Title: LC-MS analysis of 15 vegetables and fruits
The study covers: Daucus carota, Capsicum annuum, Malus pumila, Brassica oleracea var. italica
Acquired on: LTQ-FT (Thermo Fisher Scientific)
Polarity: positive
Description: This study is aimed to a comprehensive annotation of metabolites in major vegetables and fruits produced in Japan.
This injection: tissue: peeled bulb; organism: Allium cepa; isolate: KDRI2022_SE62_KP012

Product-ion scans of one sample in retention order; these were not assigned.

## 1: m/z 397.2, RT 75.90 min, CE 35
379.1 100.00
253.1 7.20
351.1 7.09
379.9 7.01
361.3 5.85
235.1 5.16
307.2 4.84
388.1 4.76
377.2 4.70
323.0 4.22
336.2 3.90
123.1 3.76
217.1 3.70
266.9 3.23

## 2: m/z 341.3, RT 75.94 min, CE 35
325.2 100.00

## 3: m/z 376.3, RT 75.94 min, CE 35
358.1 100.00
341.3 79.79
358.9 67.72
327.0 38.94
313.1 31.67
278.2 20.39
310.3 16.06
249.2 14.65
335.0 13.01
294.0 12.81
155.0 12.03
175.0 10.82
227.1 9.74
198.7 9.58
347.3 9.16
261.2 8.52
339.8 8.37
361.1 7.84
122.9 7.81
306.9 7.78
220.9 7.44
367.2 7.32

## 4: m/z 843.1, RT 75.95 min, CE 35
780.0 100.00
609.6 71.78
824.4 57.32
748.0 54.83
833.6 45.78
783.2 39.94
825.0 32.42
275.2 28.44
519.3 21.17
512.1 20.24
807.2 19.84
353.0 14.92

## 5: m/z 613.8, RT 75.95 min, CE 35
595.3 100.00
293.2 35.82
358.8 33.52
335.3 23.94
183.8 21.03
567.1 19.78
511.3 19.43
554.7 18.52
596.4 18.32
569.4 18.03
506.8 17.88
249.2 17.37
311.3 17.24
415.1 16.03
441.3 14.90
514.7 14.65
402.5 14.29
470.4 13.37
341.2 13.29
486.1 12.70
280.3 12.57
377.1 12.43

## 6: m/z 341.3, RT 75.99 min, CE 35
325.2 100.00

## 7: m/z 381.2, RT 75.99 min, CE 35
363.2 100.00
285.1 17.70
293.2 6.55
308.3 4.83
364.1 4.00
321.0 3.72
346.3 3.56
337.4 3.49
307.7 3.42
335.4 3.25

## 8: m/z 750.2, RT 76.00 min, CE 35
689.7 100.00
690.8 85.84
731.4 82.91
569.6 58.98
602.8 48.36
675.1 47.39
709.6 47.34
491.3 45.95
732.4 44.63
272.2 43.07
715.3 42.63
630.5 40.33
668.5 36.13
620.0 34.13
443.2 33.50
338.3 28.83
750.0 28.39
716.4 25.59
532.3 25.07
501.1 24.99
350.8 24.52
298.6 24.13

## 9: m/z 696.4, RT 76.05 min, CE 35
679.2 100.00
499.6 99.41
678.4 95.41
664.0 65.28
598.7 36.43
556.2 34.59
677.4 33.84
525.1 33.45
245.2 32.98
538.0 31.08
537.0 30.42
536.3 25.51
512.2 24.98
661.6 24.79
608.4 19.65
629.4 19.43
672.6 17.69
496.9 17.24
351.3 17.05
277.4 16.30
427.0 16.05
263.1 15.81

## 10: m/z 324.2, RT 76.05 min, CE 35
268.1 100.00
212.0 3.81
306.0 3.46

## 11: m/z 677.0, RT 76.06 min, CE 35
658.1 100.00
659.4 88.92
653.5 58.01
587.4 47.92
420.1 46.17
542.1 44.48
589.4 42.21
353.6 37.65
547.3 36.79
603.2 36.01
602.6 33.28
501.8 31.79
407.0 30.88
521.0 30.13
640.7 30.13
560.7 25.05
405.4 24.41
271.1 23.79
377.3 23.44
516.5 21.01
623.3 20.94
411.3 19.86

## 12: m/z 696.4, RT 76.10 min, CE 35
664.4 100.00
661.4 66.99
498.8 47.24
597.5 43.48
678.7 40.16
516.8 36.67
263.3 36.50
309.7 30.52
499.6 29.47
657.5 28.93
353.4 26.76
354.8 26.05
556.5 24.98
682.1 24.43
643.2 23.06
642.2 22.33
355.7 17.27
561.5 16.77
324.1 14.73
650.0 14.66
677.9 14.26
655.3 14.22

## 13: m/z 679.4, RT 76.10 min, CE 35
661.4 100.00
633.0 34.62
426.3 29.49
648.1 28.93
569.7 27.20
507.6 24.65
559.2 23.89
521.4 21.31
592.2 21.13
621.5 18.40
643.4 15.99
234.3 15.62
477.3 14.23
409.4 13.33
581.3 13.31
221.0 13.00
659.1 12.46
365.4 12.21
305.9 11.87
597.4 11.78
641.1 11.48
577.4 11.28

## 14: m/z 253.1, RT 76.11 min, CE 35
236.1 100.00
205.9 54.88
152.0 27.32
218.0 24.60
150.9 21.63
176.1 12.73
239.1 11.99
226.0 9.36
208.1 7.89
162.0 7.57
210.1 5.49
172.0 4.61
146.1 3.73
164.1 3.37
180.1 3.24
188.0 3.15

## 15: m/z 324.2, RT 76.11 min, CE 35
268.1 100.00
212.1 3.26

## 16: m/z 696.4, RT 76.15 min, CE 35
678.2 100.00
499.2 95.80
664.5 91.21
355.2 53.52
598.5 28.56
661.0 25.54
545.6 24.95
309.5 21.97
615.7 20.28
443.6 18.54
351.3 17.20
679.1 15.58
457.5 15.44
337.6 15.36
465.4 13.94
254.4 13.57
654.9 13.42
331.1 13.07
617.0 11.86
680.1 9.56
249.1 9.46
552.5 8.27

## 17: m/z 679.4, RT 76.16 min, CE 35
661.2 100.00
522.9 60.25
549.2 57.23
309.2 45.83
255.1 44.02
591.2 38.94
251.8 33.89
623.9 33.50
633.5 32.74
589.3 29.35
397.4 28.44
576.9 24.02
658.9 21.91
447.5 19.69
621.3 18.68
479.4 14.71
543.2 14.04
498.7 13.34
637.7 12.00
466.6 11.37
378.4 11.12
334.2 11.07

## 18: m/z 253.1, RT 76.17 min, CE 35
236.0 100.00
206.0 57.28
150.9 29.81
151.9 28.32
218.1 24.54
176.0 16.97
226.0 15.30
239.0 12.23
253.1 10.27
207.9 7.21
172.0 7.15
210.0 6.96
162.0 6.61
194.1 6.05
190.1 5.64
188.0 5.20
146.0 4.59
129.9 3.91
199.9 3.45
179.8 3.38
164.0 3.30

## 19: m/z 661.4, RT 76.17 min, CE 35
337.3 100.00
445.4 98.97
481.4 85.30
463.4 66.31
391.4 28.52
642.5 23.62
379.3 23.40
427.4 23.01
407.3 20.86
622.7 19.09
371.3 19.08
499.3 19.08
643.3 17.66
415.4 16.24
345.4 13.39
361.3 12.60
219.1 12.52
459.3 12.21
353.2 11.92
615.1 11.69
389.1 11.55
644.3 11.19

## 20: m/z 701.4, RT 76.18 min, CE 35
539.3 100.00
540.5 16.74
365.2 5.62
421.3 3.12

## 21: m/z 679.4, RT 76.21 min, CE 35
271.0 100.00
634.6 96.24
340.9 80.42
387.2 68.75
661.8 64.65
550.7 58.40
405.0 57.08
607.3 54.00
563.2 50.10
385.3 49.32
661.2 47.63
561.5 42.29
619.6 42.14
575.0 41.77
605.2 40.97
447.7 35.84
361.1 35.18
309.6 35.13
549.3 33.52
345.3 32.28
536.7 32.25
483.2 30.32

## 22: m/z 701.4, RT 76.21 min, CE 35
539.3 100.00
540.4 21.11
365.1 7.57

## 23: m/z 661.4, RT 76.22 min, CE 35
481.2 100.00
337.3 70.02
463.3 63.23
445.3 36.77
371.4 31.15
643.3 26.59
353.2 16.93
427.4 16.60
615.2 16.26
391.6 15.62
245.2 12.55
638.8 8.91
499.2 8.83
321.4 8.03
295.0 7.35
585.5 7.28
355.1 7.01
637.7 7.01
365.4 6.93
641.1 6.80
607.7 6.53
263.0 6.01

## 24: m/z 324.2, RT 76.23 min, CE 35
268.1 100.00
212.0 4.14

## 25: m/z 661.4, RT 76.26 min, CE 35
481.2 100.00
445.4 74.37
463.4 33.47
337.2 28.49
643.2 26.03
379.3 22.11
403.3 20.14
371.4 19.57
407.3 16.88
530.8 16.50
365.4 14.44
263.2 14.37
301.1 14.03
427.3 13.59
343.3 12.26
421.3 12.01
607.2 8.78
499.4 8.32
303.2 8.26
254.9 7.60
347.5 7.49
299.4 6.81

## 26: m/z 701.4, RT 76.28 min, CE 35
539.3 100.00
540.4 14.45
365.2 5.40
421.2 4.11
347.1 3.93
683.3 3.27

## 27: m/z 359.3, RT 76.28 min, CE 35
341.2 100.00
278.2 63.57
251.3 16.72
278.8 8.03
265.3 7.40
228.0 5.37
147.0 5.31
350.2 5.08
247.2 4.60
293.1 4.12
323.5 3.77
313.2 3.45
271.3 3.31
263.2 3.05

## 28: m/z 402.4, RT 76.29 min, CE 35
283.2 100.00

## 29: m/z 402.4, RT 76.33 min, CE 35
283.3 100.00

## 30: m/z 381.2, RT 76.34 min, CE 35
363.2 100.00
284.8 7.97
364.2 5.12
308.4 4.02
253.2 3.24
339.7 3.05

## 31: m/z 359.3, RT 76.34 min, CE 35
341.2 100.00
278.1 41.80
251.0 14.76
278.7 9.35
265.3 7.29
342.1 7.26
323.1 6.05
228.2 4.63
350.5 3.86

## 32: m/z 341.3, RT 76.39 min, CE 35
325.2 100.00
307.2 3.49

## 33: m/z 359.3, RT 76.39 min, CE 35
341.2 100.00
278.3 27.98
251.2 12.63
265.2 7.86
323.2 7.09
331.3 3.53

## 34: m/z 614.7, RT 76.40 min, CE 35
596.3 100.00
238.2 33.89
597.5 33.06
205.2 23.06
551.1 17.70
426.0 17.53
408.3 17.16
340.6 17.03
497.2 16.38
572.1 16.02
569.2 15.06
201.0 14.44
295.8 14.36
442.3 13.32
484.2 13.16
530.3 13.09
565.5 11.90
522.8 11.58
515.4 11.37
263.3 11.21
529.3 10.88
453.4 10.86

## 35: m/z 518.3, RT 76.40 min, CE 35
183.9 100.00
500.4 54.00

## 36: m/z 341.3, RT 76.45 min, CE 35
325.2 100.00
307.2 3.49

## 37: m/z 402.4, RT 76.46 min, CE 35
283.3 100.00
384.2 4.79

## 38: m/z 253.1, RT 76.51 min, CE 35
236.0 100.00
206.0 57.23
150.9 27.15
151.9 23.35
218.0 20.32
175.9 14.58
172.0 9.23
188.1 8.97
253.0 8.82
239.2 7.80
162.0 7.08
226.1 6.32
146.0 6.16
208.1 5.62
224.1 5.19
121.8 5.01
210.1 3.99
194.1 3.92
129.0 3.58
211.0 3.40
190.0 3.27
164.0 3.15

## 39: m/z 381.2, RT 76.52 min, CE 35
363.3 100.00
284.9 34.99
291.2 8.23
219.0 7.32
335.2 6.28
364.3 4.80
251.0 3.99
321.2 3.71
345.3 3.70
308.4 3.26

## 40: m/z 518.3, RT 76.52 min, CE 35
183.9 100.00
500.3 57.76
386.8 4.39
453.2 3.06

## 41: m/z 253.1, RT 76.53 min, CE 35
236.0 100.00
206.0 57.86
218.0 25.66
150.9 25.22
152.0 21.30
208.0 11.67
239.1 9.63
176.0 9.09
162.0 7.26
210.1 7.13
226.1 7.02
188.0 6.99
194.0 6.52
172.0 4.27
164.1 4.25
145.9 3.95
121.9 3.65
129.9 3.51

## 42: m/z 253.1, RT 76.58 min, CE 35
236.0 100.00
206.0 63.67
150.9 31.23
152.0 26.95
218.0 18.51
226.2 16.94
176.0 13.68
253.0 10.20
239.1 8.62
172.0 7.94
210.0 7.43
188.1 7.15
163.8 6.29
200.0 5.93
198.1 5.87
162.0 3.99
208.1 3.89
180.0 3.68
190.0 3.19
146.0 3.14
122.0 3.12

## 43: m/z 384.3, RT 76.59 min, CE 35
326.3 100.00
366.2 66.36
308.3 30.69
348.1 7.74
338.2 6.39
367.2 4.93
342.7 4.14
291.4 4.05
253.2 3.74
249.0 3.08

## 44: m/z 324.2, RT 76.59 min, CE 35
268.1 100.00
212.1 4.20

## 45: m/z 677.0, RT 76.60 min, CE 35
659.4 100.00
658.2 70.12
570.9 55.27
379.4 47.88
339.4 46.14
584.5 44.02
361.2 36.35
552.8 31.15
655.1 31.01
599.3 28.59
273.2 28.15
575.6 27.71
603.0 26.22
230.3 23.47
471.3 23.23
545.2 21.67
633.3 19.59
566.3 17.94
405.0 17.91
546.9 16.74
619.0 16.72
493.5 16.66

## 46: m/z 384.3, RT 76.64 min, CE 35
326.3 100.00
366.3 53.71
308.3 23.36
348.4 7.28
369.4 4.03
342.9 3.46
360.5 3.17

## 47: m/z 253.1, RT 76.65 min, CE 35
236.0 100.00
206.0 46.22
150.9 23.85
151.9 21.07
218.1 16.35
176.0 15.77
225.9 11.13
162.0 9.38
188.1 8.38
208.0 7.73
129.9 6.56
210.0 5.92
239.0 5.64
146.0 5.32
171.9 5.09
253.0 4.98
189.9 4.27
164.1 4.26
212.2 3.97
129.0 3.45
121.9 3.16

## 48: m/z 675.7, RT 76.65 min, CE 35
629.8 100.00
427.5 54.64
652.3 51.66
547.5 34.08
544.8 31.74
586.4 27.42
608.6 24.98
339.0 24.00
557.5 23.11
512.3 22.31
295.1 19.51
622.4 19.32
660.0 19.09
291.1 18.12
604.7 17.42
323.4 16.83
322.3 15.83
529.3 15.69
617.5 14.54
278.6 13.89
458.8 13.87
390.2 10.96

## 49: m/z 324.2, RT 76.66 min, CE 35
268.2 100.00
212.1 3.39

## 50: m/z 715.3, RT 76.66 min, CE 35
615.8 100.00
457.9 56.15
457.2 49.02
697.4 44.80
696.5 37.92
657.6 31.71
585.3 30.05
517.2 28.83
669.2 25.93
689.7 25.20
691.7 24.65
705.9 24.56
309.5 23.93
671.2 21.84
365.3 21.48
642.4 20.26
640.6 19.13
551.3 18.59
475.2 18.54
428.2 17.75
506.1 16.59
535.2 16.15

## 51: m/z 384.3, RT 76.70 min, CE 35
326.3 100.00
366.2 62.65
308.3 23.56
348.3 8.36
356.3 4.34
291.2 3.44
360.7 3.41
342.4 3.28

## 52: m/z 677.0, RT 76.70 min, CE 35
658.0 100.00
659.4 52.88
589.3 48.61
304.4 46.00
351.4 40.19
444.5 37.65
510.4 34.52
547.1 30.03
647.1 28.76
386.1 28.59
397.3 24.79
363.1 24.07
307.1 20.32
348.0 19.13
359.1 19.13
581.1 18.43
411.4 17.63
332.2 16.06
360.1 15.89
237.2 15.82
590.3 14.90
408.6 14.51

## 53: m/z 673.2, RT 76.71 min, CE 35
655.3 100.00
658.0 87.31
319.2 71.51
649.7 65.30
623.2 62.44
583.3 61.38
513.3 59.93
466.7 59.18
460.1 55.97
652.6 50.63
628.7 45.69
499.3 43.61
337.1 40.25
599.5 40.05
631.9 39.77
435.3 39.59
517.2 39.44
355.1 39.34
277.3 38.42
530.2 34.20
595.2 33.22
551.6 33.10

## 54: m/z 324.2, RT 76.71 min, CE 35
268.1 100.00
212.1 3.61

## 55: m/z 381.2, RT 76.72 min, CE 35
363.2 100.00
285.0 33.52
308.3 7.59
251.0 6.39
364.3 4.99
306.9 4.26
217.9 3.71
323.1 3.39
353.0 3.31
179.4 3.01
321.1 3.01

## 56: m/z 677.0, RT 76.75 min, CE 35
658.6 100.00
304.3 67.97
382.1 63.38
572.9 61.43
640.7 58.40
659.4 56.49
588.2 51.71
515.7 46.53
381.2 42.53
327.4 40.31
364.9 38.99
664.6 33.35
321.2 32.91
313.2 31.18
617.7 30.10
360.3 29.66
359.1 28.52
427.4 28.00
588.9 26.39
629.8 25.83
594.3 23.83
351.3 22.69

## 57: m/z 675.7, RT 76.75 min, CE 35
635.2 100.00
657.1 64.75
546.0 46.61
587.4 39.14
639.8 37.82
632.1 35.79
617.1 35.55
654.4 33.86
569.3 24.63
524.9 22.17
595.8 21.22
473.2 20.53
471.5 19.90
313.4 18.98
465.0 17.25
529.3 16.38
597.4 16.17
431.1 15.41
659.5 15.26
297.3 13.84
399.4 12.92
281.0 12.40

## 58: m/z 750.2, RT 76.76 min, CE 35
678.4 100.00
577.4 62.79
628.1 61.96
537.2 56.98
614.4 55.32
654.9 48.90
505.4 48.46
489.9 47.17
732.2 46.58
357.0 45.29
589.0 43.92
269.2 30.64
622.2 28.44
661.8 28.37
521.0 23.46
344.2 23.11
637.8 22.47
575.2 21.30
433.4 20.14
445.3 19.76
429.3 19.20
732.9 19.03

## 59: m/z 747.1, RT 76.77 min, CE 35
728.8 100.00
700.9 97.31
719.6 65.28
509.4 64.45
687.3 63.87
388.8 59.13
449.0 58.69
353.4 55.76
451.0 55.76
517.4 51.12
606.6 50.34
479.2 50.00
340.2 47.19
357.3 44.38
556.5 43.51
729.5 40.87
330.9 38.06
587.2 35.33
715.5 33.03
306.5 32.96
359.6 32.89
697.8 31.79

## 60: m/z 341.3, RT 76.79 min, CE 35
325.2 100.00
307.2 4.61

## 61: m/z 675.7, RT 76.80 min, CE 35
633.0 100.00
532.9 93.02
629.1 87.89
657.3 74.51
615.5 48.83
392.9 48.54
520.7 48.36
517.9 45.70
440.4 44.48
658.0 38.82
567.9 38.09
345.2 37.43
369.3 36.21
304.1 36.18
441.1 32.67
442.3 32.47
469.4 24.90
475.4 24.87
453.5 21.02
327.6 20.94
350.3 18.91
569.1 18.73

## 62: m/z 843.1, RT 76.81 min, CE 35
825.0 100.00
824.1 78.12
806.3 47.29
752.3 42.29
782.8 35.16
455.1 34.42
337.3 26.78
796.0 21.96
578.4 16.36
513.0 15.64
501.6 12.22
742.2 9.48
584.5 6.39
522.5 4.90

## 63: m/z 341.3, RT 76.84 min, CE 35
325.2 100.00
307.3 4.03
